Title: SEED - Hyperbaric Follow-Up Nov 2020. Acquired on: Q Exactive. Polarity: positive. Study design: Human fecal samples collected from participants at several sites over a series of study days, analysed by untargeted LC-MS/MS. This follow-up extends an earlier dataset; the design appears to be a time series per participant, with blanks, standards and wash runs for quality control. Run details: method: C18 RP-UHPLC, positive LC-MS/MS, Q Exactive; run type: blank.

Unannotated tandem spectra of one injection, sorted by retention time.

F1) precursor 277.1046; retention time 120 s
  peak_mz Abundance
-------------------
  97.0653       7.8
 189.0901      12.9
 194.8677       6.1
 247.9534       5.8
 277.1048     100.0

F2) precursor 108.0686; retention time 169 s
  peak_mz Abundance
-------------------
  66.0347      12.2
  67.0424       9.1
  80.0501       8.4
  81.0579       7.0
  81.0704       7.1
  91.0549       5.6
  93.0455       8.3
 108.0686     100.0

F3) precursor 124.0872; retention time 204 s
  peak_mz Abundance
-------------------
  57.7037      16.2
  93.2422      18.1
 104.7632      19.9
 124.0840     100.0

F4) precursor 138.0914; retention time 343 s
  peak_mz Abundance
-------------------
 137.0968       5.9
 137.1076      14.5
 138.0916     100.0
 138.1027      35.3
